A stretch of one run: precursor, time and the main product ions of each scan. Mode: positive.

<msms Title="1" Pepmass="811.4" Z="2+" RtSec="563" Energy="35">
<masses>666.1 679.8 680.5 722.7 736.7 737.5 788.2 801.7 1164.5 1165.5</masses>
<heights>115 199 267 120 1000 197 169 60 126 111</heights>
</msms>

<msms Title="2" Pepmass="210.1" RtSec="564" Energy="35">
<masses>175.0 192.9</masses>
<heights>59 1000</heights>
</msms>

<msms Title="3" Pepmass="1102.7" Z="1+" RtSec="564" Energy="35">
<masses>485.4 486.4 647.2 648.2 665.3 666.3 892.3 893.5 1044.4 1084.7</masses>
<heights>202 248 215 281 883 1000 142 106 298 492</heights>
</msms>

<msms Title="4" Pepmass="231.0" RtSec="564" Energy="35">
<masses>155.2 156.7 159.1 171.3 189.1 195.2 199.1 212.6 213.2 214.1</masses>
<heights>399 301 346 313 430 570 481 519 1000 575</heights>
</msms>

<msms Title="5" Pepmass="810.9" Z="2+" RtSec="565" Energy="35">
<masses>679.8 680.5 722.6 736.6 737.5 787.9 788.5 793.2 1164.6 1165.5</masses>
<heights>292 305 217 1000 91 104 109 102 185 103</heights>
</msms>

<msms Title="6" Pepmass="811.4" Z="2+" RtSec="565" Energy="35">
<masses>666.7 680.2 681.0 722.9 736.3 737.0 788.3 789.2 1164.5 1165.6</masses>
<heights>75 454 130 131 268 1000 172 80 119 143</heights>
</msms>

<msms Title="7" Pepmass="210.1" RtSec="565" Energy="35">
<masses>175.0 192.9</masses>
<heights>60 1000</heights>
</msms>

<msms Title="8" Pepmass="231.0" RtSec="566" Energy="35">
<masses>156.8 158.9 161.1 173.4 175.1 187.2 189.7 203.3 212.2 213.2</masses>
<heights>203 537 222 217 254 196 485 534 667 1000</heights>
</msms>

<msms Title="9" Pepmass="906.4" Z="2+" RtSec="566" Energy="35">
<masses>325.2</masses>
<heights>1000</heights>
</msms>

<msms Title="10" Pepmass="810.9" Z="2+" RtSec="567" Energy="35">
<masses>666.0 680.1 722.7 736.6 737.4 788.2 1065.5 1164.5 1165.5 1221.6</masses>
<heights>126 453 130 1000 76 135 76 155 83 70</heights>
</msms>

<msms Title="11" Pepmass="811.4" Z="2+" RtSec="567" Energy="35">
<masses>666.4 680.2 681.1 722.7 736.9 788.2 789.0 1066.5 1164.5 1165.5</masses>
<heights>64 355 113 84 1000 170 86 62 81 106</heights>
</msms>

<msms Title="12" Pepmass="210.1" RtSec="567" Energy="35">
<masses>175.0 192.9</masses>
<heights>58 1000</heights>
</msms>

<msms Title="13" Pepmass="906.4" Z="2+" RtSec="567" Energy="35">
<masses>429.0</masses>
<heights>1000</heights>
</msms>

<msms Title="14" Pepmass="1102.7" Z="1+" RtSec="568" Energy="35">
<masses>485.4 486.3 647.3 648.4 665.3 666.3 892.4 971.3 1044.5 1084.5</masses>
<heights>164 191 253 225 564 1000 116 107 250 345</heights>
</msms>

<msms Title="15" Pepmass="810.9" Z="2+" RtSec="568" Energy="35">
<masses>666.1 680.1 722.7 736.3 737.0 788.1 793.3 1164.6 1165.5 1221.6</masses>
<heights>250 918 233 984 1000 278 118 287 188 127</heights>
</msms>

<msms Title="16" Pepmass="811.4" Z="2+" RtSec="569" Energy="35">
<masses>666.5 680.2 681.1 736.3 736.9 737.5 788.4 794.1 1164.5 1165.6</masses>
<heights>139 735 141 497 1000 337 307 119 164 209</heights>
</msms>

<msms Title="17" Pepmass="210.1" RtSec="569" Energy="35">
<masses>175.0 192.9</masses>
<heights>56 1000</heights>
</msms>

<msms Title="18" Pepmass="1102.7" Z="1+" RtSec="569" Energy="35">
<masses>485.3 486.3 607.3 647.3 648.3 665.3 666.3 1044.6 1083.6 1084.7</masses>
<heights>259 210 129 288 322 1000 910 235 151 368</heights>
</msms>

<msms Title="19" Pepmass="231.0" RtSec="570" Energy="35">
<masses>141.1 155.5 156.3 161.3 187.1 189.9 199.1 203.2 212.0 213.4</masses>
<heights>314 360 232 273 482 603 227 472 694 1000</heights>
</msms>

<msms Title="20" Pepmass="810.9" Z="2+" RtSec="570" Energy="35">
<masses>666.2 680.1 722.7 736.5 737.5 787.9 788.5 1164.6 1165.5 1221.6</masses>
<heights>150 518 134 1000 122 84 135 196 90 87</heights>
</msms>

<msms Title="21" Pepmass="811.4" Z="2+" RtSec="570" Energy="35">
<masses>665.8 666.6 679.9 680.5 722.8 736.7 737.5 788.2 1164.5 1165.6</masses>
<heights>65 107 206 349 107 1000 244 160 133 124</heights>
</msms>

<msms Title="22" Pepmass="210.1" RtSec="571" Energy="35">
<masses>175.0 192.9</masses>
<heights>56 1000</heights>
</msms>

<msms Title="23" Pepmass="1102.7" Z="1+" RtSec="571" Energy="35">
<masses>485.3 486.3 608.3 647.4 648.3 665.3 666.4 892.3 1044.4 1084.6</masses>
<heights>116 205 120 287 320 799 1000 142 293 471</heights>
</msms>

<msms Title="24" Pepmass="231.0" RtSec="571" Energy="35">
<masses>159.1 166.8 185.1 187.0 189.6 190.2 199.2 203.2 213.2 214.2</masses>
<heights>426 638 301 554 503 481 446 287 1000 634</heights>
</msms>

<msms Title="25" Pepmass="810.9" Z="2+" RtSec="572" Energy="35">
<masses>679.9 680.5 722.6 736.5 737.4 788.1 793.1 1065.5 1164.5 1165.5</masses>
<heights>317 257 142 1000 145 181 83 82 144 94</heights>
</msms>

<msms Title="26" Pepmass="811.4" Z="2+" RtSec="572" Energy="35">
<masses>666.2 680.2 681.0 722.7 736.3 737.1 788.3 1164.5 1165.6 1222.6</masses>
<heights>136 492 106 91 327 1000 190 118 151 82</heights>
</msms>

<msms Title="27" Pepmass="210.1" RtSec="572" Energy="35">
<masses>175.0 192.9</masses>
<heights>60 1000</heights>
</msms>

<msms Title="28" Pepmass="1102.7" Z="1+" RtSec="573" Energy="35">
<masses>485.3 486.3 607.4 647.3 648.4 665.3 666.3 1044.6 1083.5 1084.6</masses>
<heights>256 207 171 247 309 1000 988 249 163 495</heights>
</msms>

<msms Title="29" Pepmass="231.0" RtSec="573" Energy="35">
<masses>159.0 179.1 187.0 190.0 199.0 203.2 207.7 212.0 213.2 221.4</masses>
<heights>519 149 505 139 688 472 155 147 1000 246</heights>
</msms>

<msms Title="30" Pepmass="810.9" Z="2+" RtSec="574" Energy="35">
<masses>666.2 679.8 680.5 722.4 736.6 788.2 793.6 1065.5 1164.6 1165.6</masses>
<heights>128 279 256 77 1000 186 92 79 176 100</heights>
</msms>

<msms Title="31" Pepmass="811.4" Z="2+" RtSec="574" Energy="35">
<masses>666.2 679.9 680.5 722.8 736.9 737.5 788.5 802.3 1164.5 1165.5</masses>
<heights>101 150 455 149 1000 238 225 71 103 167</heights>
</msms>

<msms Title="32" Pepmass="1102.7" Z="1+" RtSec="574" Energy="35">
<masses>485.3 486.2 647.3 648.4 665.3 666.4 1043.7 1044.5 1083.5 1084.5</masses>
<heights>181 233 306 199 1000 876 146 232 152 356</heights>
</msms>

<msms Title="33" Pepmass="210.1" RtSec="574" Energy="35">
<masses>175.0 192.9</masses>
<heights>56 1000</heights>
</msms>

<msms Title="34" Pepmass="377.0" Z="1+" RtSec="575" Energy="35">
<masses>308.0 309.0</masses>
<heights>327 1000</heights>
</msms>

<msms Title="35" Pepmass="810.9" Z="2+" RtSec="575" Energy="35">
<masses>666.1 680.1 722.6 736.3 737.0 788.1 793.2 1065.6 1164.5 1165.5</masses>
<heights>189 747 223 1000 899 223 117 135 292 207</heights>
</msms>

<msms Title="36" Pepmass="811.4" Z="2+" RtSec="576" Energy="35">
<masses>666.2 680.4 722.7 737.0 788.3 789.0 793.7 1164.6 1165.6 1222.6</masses>
<heights>115 557 86 1000 163 84 75 104 156 92</heights>
</msms>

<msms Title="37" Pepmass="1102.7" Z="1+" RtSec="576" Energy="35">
<masses>485.3 486.3 647.3 648.3 665.3 666.4 893.3 1044.5 1083.8 1084.6</masses>
<heights>176 197 258 192 687 1000 133 301 140 339</heights>
</msms>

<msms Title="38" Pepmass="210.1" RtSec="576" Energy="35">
<masses>174.9 192.9</masses>
<heights>56 1000</heights>
</msms>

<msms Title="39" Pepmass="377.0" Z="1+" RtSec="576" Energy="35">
<masses>308.1 309.0</masses>
<heights>405 1000</heights>
</msms>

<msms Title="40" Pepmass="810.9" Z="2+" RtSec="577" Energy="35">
<masses>665.9 680.1 722.6 736.6 737.4 788.1 1065.5 1164.6 1165.5 1221.6</masses>
<heights>82 488 132 1000 102 169 68 160 94 100</heights>
</msms>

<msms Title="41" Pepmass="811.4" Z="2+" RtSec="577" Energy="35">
<masses>666.4 680.2 681.0 723.0 736.8 737.5 788.6 1066.6 1165.6 1222.6</masses>
<heights>133 574 180 160 1000 337 206 83 214 77</heights>
</msms>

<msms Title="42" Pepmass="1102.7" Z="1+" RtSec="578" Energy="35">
<masses>485.4 486.3 608.3 647.3 648.3 665.3 666.4 892.5 1044.6 1084.6</masses>
<heights>205 250 113 276 289 951 1000 105 243 410</heights>
</msms>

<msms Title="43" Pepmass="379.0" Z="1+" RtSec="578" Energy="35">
<masses>310.0 311.0</masses>
<heights>302 1000</heights>
</msms>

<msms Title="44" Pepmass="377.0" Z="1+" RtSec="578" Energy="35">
<masses>308.0 309.0</masses>
<heights>344 1000</heights>
</msms>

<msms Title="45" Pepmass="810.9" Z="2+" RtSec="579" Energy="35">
<masses>666.5 680.1 722.6 736.6 737.4 787.9 788.5 793.2 1164.5 1165.6</masses>
<heights>78 518 116 1000 96 125 109 88 161 83</heights>
</msms>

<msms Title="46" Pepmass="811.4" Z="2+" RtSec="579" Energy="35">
<masses>666.5 680.2 680.9 722.9 736.9 737.6 788.6 1066.5 1164.6 1165.5</masses>
<heights>112 419 228 127 1000 258 238 81 78 161</heights>
</msms>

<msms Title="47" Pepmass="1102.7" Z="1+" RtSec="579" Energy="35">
<masses>485.3 486.2 607.2 647.3 648.2 665.3 666.3 1044.6 1083.6 1084.6</masses>
<heights>260 242 128 216 292 1000 970 228 112 346</heights>
</msms>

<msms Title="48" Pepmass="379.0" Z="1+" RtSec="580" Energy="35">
<masses>310.1 311.1</masses>
<heights>330 1000</heights>
</msms>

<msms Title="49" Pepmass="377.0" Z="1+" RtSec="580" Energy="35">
<masses>308.0 309.0</masses>
<heights>281 1000</heights>
</msms>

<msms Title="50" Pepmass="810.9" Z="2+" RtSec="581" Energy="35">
<masses>680.0 722.6 727.7 736.6 737.5 788.1 793.6 1065.4 1164.6 1165.6</masses>
<heights>508 142 76 1000 79 227 92 81 140 94</heights>
</msms>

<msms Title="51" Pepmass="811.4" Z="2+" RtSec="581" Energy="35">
<masses>666.2 679.8 680.5 722.8 736.7 737.5 787.8 788.6 1164.6 1165.6</masses>
<heights>110 194 327 125 1000 178 73 147 131 105</heights>
</msms>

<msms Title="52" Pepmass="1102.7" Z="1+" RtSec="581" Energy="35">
<masses>485.3 486.3 647.3 648.4 665.3 666.3 892.4 893.4 1044.5 1084.6</masses>
<heights>193 190 323 287 720 1000 125 125 351 564</heights>
</msms>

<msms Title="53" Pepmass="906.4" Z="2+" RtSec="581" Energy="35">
<masses>283.0 429.1 642.5 714.6 836.3</masses>
<heights>549 223 513 1000 505</heights>
</msms>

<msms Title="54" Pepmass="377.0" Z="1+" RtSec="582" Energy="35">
<masses>308.0 309.0</masses>
<heights>320 1000</heights>
</msms>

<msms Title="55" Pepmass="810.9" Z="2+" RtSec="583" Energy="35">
<masses>666.5 680.1 722.6 736.6 737.6 788.1 1065.5 1164.6 1165.7 1221.6</masses>
<heights>83 475 130 1000 62 176 73 176 75 62</heights>
</msms>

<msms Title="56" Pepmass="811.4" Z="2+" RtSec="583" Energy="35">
<masses>666.2 680.4 723.0 737.0 788.6 793.7 1066.5 1164.6 1165.6 1222.6</masses>
<heights>82 438 118 1000 187 109 59 63 139 46</heights>
</msms>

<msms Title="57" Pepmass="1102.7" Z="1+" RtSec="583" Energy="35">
<masses>485.4 486.3 607.3 647.3 648.3 665.3 666.4 892.7 1044.5 1084.4</masses>
<heights>258 282 111 272 251 944 1000 120 364 607</heights>
</msms>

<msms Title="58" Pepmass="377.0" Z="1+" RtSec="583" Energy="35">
<masses>308.0 309.0</masses>
<heights>306 1000</heights>
</msms>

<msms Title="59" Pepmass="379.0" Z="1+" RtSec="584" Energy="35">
<masses>310.2 311.0</masses>
<heights>409 1000</heights>
</msms>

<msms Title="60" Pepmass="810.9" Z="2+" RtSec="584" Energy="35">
<masses>666.0 679.9 680.5 736.6 737.5 787.9 788.7 1065.5 1164.5 1165.5</masses>
<heights>120 308 232 1000 83 110 98 75 175 85</heights>
</msms>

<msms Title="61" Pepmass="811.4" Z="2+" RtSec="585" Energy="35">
<masses>666.2 680.2 681.0 722.7 736.3 737.1 788.2 1065.6 1164.6 1165.5</masses>
<heights>154 587 104 166 522 1000 238 89 197 155</heights>
</msms>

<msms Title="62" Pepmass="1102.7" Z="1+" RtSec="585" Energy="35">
<masses>485.4 486.4 607.2 647.2 648.3 665.2 666.4 1043.4 1044.5 1084.4</masses>
<heights>144 208 113 224 322 934 1000 97 256 497</heights>
</msms>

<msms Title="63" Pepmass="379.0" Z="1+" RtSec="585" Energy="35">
<masses>310.1 311.0</masses>
<heights>415 1000</heights>
</msms>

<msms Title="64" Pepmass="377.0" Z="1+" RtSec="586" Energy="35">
<masses>308.0 309.0</masses>
<heights>330 1000</heights>
</msms>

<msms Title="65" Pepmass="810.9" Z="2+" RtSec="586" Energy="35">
<masses>679.8 680.5 722.7 736.6 737.5 788.0 788.7 793.3 1164.5 1165.5</masses>
<heights>260 248 125 1000 86 81 80 88 171 106</heights>
</msms>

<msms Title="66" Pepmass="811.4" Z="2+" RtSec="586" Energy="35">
<masses>666.2 680.2 722.7 736.3 737.0 787.9 788.6 1065.5 1164.6 1165.6</masses>
<heights>178 575 170 620 1000 92 178 89 181 145</heights>
</msms>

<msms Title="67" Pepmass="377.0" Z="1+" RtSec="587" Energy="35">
<masses>308.0 309.1</masses>
<heights>325 1000</heights>
</msms>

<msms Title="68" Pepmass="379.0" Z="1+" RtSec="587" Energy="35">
<masses>310.1 311.0</masses>
<heights>331 1000</heights>
</msms>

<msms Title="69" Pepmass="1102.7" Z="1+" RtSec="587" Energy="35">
<masses>485.4 486.3 647.3 648.4 665.3 666.3 1043.7 1044.4 1083.7 1084.6</masses>
<heights>201 143 278 298 764 1000 110 243 130 440</heights>
</msms>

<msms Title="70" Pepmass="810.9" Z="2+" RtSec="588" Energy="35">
<masses>666.0 679.8 680.5 736.6 737.4 787.8 788.5 793.1 1164.5 1165.5</masses>
<heights>110 213 253 1000 151 135 91 75 162 111</heights>
</msms>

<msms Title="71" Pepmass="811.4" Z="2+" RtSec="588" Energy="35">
<masses>666.5 680.2 681.0 722.8 736.4 737.1 788.1 793.2 1164.6 1165.6</masses>
<heights>111 670 146 190 771 1000 271 123 187 169</heights>
</msms>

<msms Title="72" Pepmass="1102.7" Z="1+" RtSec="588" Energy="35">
<masses>485.3 486.3 607.4 647.3 648.4 665.3 666.3 892.3 1044.5 1084.7</masses>
<heights>167 160 113 232 316 953 1000 105 305 422</heights>
</msms>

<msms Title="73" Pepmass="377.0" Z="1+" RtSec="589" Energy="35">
<masses>308.0 309.0</masses>
<heights>289 1000</heights>
</msms>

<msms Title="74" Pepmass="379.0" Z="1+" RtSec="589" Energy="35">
<masses>310.1 311.0</masses>
<heights>308 1000</heights>
</msms>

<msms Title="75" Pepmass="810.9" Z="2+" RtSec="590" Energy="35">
<masses>666.1 679.9 680.6 722.6 736.4 737.0 788.1 1164.5 1165.5 1221.6</masses>
<heights>217 620 305 203 1000 803 301 264 170 121</heights>
</msms>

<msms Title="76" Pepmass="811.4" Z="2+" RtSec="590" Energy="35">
<masses>666.5 680.3 681.0 722.8 728.1 736.8 737.5 788.5 1164.6 1165.5</masses>
<heights>202 545 226 156 99 1000 419 268 110 223</heights>
</msms>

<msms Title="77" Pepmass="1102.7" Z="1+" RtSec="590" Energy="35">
<masses>485.2 486.3 607.2 608.3 647.3 648.4 665.3 666.3 1044.4 1084.6</masses>
<heights>148 212 105 119 223 348 789 1000 293 501</heights>
</msms>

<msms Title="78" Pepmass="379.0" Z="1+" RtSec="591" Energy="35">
<masses>310.0 310.9</masses>
<heights>294 1000</heights>
</msms>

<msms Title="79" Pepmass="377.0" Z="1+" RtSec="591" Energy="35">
<masses>308.0 309.0</masses>
<heights>258 1000</heights>
</msms>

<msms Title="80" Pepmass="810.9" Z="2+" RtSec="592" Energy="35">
<masses>666.1 680.1 722.6 736.6 737.5 788.1 793.6 1164.5 1165.6 1221.5</masses>
<heights>128 451 137 1000 134 181 132 154 97 74</heights>
</msms>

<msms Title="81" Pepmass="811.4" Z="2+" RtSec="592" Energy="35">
<masses>666.5 680.1 681.0 723.1 736.7 737.5 788.5 801.8 1164.5 1165.5</masses>
<heights>94 471 128 112 1000 214 176 88 136 143</heights>
</msms>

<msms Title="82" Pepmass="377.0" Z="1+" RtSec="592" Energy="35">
<masses>308.0 309.0</masses>
<heights>320 1000</heights>
</msms>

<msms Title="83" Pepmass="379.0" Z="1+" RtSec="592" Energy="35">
<masses>310.1 311.0</masses>
<heights>448 1000</heights>
</msms>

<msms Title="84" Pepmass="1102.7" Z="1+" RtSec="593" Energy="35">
<masses>339.4 485.4 486.4 647.4 648.3 665.3 666.4 1044.2 1044.8 1084.6</masses>
<heights>118 172 164 216 182 613 1000 186 165 445</heights>
</msms>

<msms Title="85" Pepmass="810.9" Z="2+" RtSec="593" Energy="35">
<masses>666.0 679.8 680.5 736.6 737.4 788.1 793.5 1164.5 1165.4 1221.6</masses>
<heights>136 259 311 1000 120 201 110 178 102 72</heights>
</msms>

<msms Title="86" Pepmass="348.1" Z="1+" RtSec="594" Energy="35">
<masses>119.1 136.1</masses>
<heights>43 1000</heights>
</msms>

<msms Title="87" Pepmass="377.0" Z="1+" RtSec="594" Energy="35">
<masses>308.0 309.0</masses>
<heights>283 1000</heights>
</msms>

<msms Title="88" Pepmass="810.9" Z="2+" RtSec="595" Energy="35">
<masses>666.1 679.9 680.5 722.7 736.3 737.0 788.1 1065.5 1164.6 1165.6</masses>
<heights>219 595 455 216 1000 980 376 150 318 182</heights>
</msms>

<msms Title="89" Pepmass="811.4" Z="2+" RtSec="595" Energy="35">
<masses>666.1 679.8 680.5 722.8 736.7 737.5 788.3 793.4 1164.6 1165.6</masses>
<heights>125 230 406 131 1000 311 236 81 130 143</heights>
</msms>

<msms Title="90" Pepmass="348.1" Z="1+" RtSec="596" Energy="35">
<masses>119.0 136.1 330.3</masses>
<heights>49 1000 13</heights>
</msms>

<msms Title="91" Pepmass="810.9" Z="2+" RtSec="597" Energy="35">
<masses>666.5 680.1 722.6 736.4 737.0 788.2 793.6 1164.6 1165.6 1221.6</masses>
<heights>151 719 290 1000 811 259 129 292 139 144</heights>
</msms>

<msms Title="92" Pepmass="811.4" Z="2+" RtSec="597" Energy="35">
<masses>666.3 679.9 680.5 722.8 736.5 737.1 788.3 794.0 1164.6 1165.6</masses>
<heights>131 182 473 141 414 1000 207 98 102 194</heights>
</msms>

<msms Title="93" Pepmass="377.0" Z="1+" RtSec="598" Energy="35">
<masses>307.9 308.9</masses>
<heights>250 1000</heights>
</msms>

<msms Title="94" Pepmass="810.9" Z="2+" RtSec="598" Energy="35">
<masses>666.1 680.1 723.1 736.6 737.4 787.8 788.7 1164.5 1165.5 1221.5</masses>
<heights>119 513 73 1000 132 90 113 169 85 74</heights>
</msms>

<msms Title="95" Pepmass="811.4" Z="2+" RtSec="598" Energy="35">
<masses>666.2 680.2 680.9 722.8 736.9 788.3 789.0 793.6 1164.5 1165.6</masses>
<heights>100 364 126 77 1000 126 70 72 85 168</heights>
</msms>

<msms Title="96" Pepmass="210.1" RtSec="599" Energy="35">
<masses>175.0 192.9</masses>
<heights>55 1000</heights>
</msms>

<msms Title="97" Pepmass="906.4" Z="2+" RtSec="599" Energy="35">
<masses>428.8 775.5 808.5</masses>
<heights>577 425 1000</heights>
</msms>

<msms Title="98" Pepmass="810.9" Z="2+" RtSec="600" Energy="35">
<masses>680.1 722.7 736.3 737.0 788.1 793.1 1065.5 1164.5 1165.6 1221.6</masses>
<heights>834 266 989 1000 319 154 153 293 147 121</heights>
</msms>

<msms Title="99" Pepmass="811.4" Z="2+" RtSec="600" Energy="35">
<masses>666.5 680.2 680.9 722.8 736.7 737.5 788.5 1164.5 1165.5 1222.5</masses>
<heights>104 493 152 92 1000 321 235 86 179 96</heights>
</msms>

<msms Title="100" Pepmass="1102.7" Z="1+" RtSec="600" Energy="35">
<masses>485.3 486.3 647.3 648.4 665.4 666.3 892.8 971.7 1044.4 1084.6</masses>
<heights>173 218 288 326 967 1000 99 87 293 532</heights>
</msms>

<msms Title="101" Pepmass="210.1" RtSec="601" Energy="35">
<masses>174.9 192.9</masses>
<heights>64 1000</heights>
</msms>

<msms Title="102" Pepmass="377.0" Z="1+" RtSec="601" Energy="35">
<masses>308.0 309.0</masses>
<heights>329 1000</heights>
</msms>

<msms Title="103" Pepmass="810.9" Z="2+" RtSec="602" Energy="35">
<masses>666.1 679.8 680.5 722.7 736.6 737.5 788.2 793.1 1164.5 1221.6</masses>
<heights>158 303 302 157 1000 187 230 85 183 102</heights>
</msms>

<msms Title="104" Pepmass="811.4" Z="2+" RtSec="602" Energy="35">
<masses>666.2 680.3 722.9 736.8 737.5 788.5 794.2 1164.6 1165.6 1222.6</masses>
<heights>137 518 174 1000 338 227 70 112 178 74</heights>
</msms>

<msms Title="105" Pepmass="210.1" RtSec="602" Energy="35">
<masses>175.0 192.9</masses>
<heights>52 1000</heights>
</msms>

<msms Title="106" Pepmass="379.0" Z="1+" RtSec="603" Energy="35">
<masses>310.0 311.0</masses>
<heights>320 1000</heights>
</msms>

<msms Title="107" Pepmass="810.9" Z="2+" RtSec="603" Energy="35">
<masses>665.8 680.1 681.0 722.6 736.4 737.0 788.1 1164.5 1165.6 1221.5</masses>
<heights>143 859 137 252 1000 890 371 320 149 132</heights>
</msms>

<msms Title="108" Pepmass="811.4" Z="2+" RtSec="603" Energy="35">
<masses>666.3 680.3 681.1 722.8 736.8 737.5 788.5 793.6 1164.6 1165.5</masses>
<heights>126 514 145 117 1000 308 232 78 116 155</heights>
</msms>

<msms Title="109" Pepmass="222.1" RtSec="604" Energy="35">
<masses>113.0 169.1 186.9 204.0 204.9</masses>
<heights>95 74 1000 84 169</heights>
</msms>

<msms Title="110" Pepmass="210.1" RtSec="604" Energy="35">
<masses>175.0 192.9</masses>
<heights>63 1000</heights>
</msms>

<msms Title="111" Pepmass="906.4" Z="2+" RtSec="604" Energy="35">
<masses>429.0 811.4</masses>
<heights>1000 870</heights>
</msms>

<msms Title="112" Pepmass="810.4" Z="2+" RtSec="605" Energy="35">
<masses>666.1 680.1 722.7 736.6 737.4 788.1 793.3 1065.5 1164.6 1165.6</masses>
<heights>126 486 153 1000 116 173 102 81 158 112</heights>
</msms>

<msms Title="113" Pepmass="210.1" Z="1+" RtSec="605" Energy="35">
<masses>175.0 192.9</masses>
<heights>60 1000</heights>
</msms>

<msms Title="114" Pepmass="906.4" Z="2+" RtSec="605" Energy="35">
<masses>693.3 856.8</masses>
<heights>973 1000</heights>
</msms>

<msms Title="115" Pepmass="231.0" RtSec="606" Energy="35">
<masses>118.9 158.9 160.0 161.2 171.2 173.1 175.5 202.0 213.0 215.6</masses>
<heights>439 425 505 308 395 571 308 552 1000 577</heights>
</msms>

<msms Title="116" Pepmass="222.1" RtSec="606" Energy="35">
<masses>113.1 169.1 185.4 186.8 204.2 204.9</masses>
<heights>90 84 10 1000 114 148</heights>
</msms>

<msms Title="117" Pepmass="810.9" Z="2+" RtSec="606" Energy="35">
<masses>666.0 680.1 722.5 736.6 737.5 787.8 788.5 1164.6 1165.6 1221.5</masses>
<heights>95 499 82 1000 114 74 128 188 79 84</heights>
</msms>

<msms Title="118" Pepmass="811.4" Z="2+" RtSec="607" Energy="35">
<masses>666.3 680.3 680.9 722.7 737.0 738.0 788.4 1164.5 1165.5 1222.7</masses>
<heights>100 322 95 95 1000 71 142 83 162 65</heights>
</msms>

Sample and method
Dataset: Comparison of leaf metabolites among spinach varieties 2
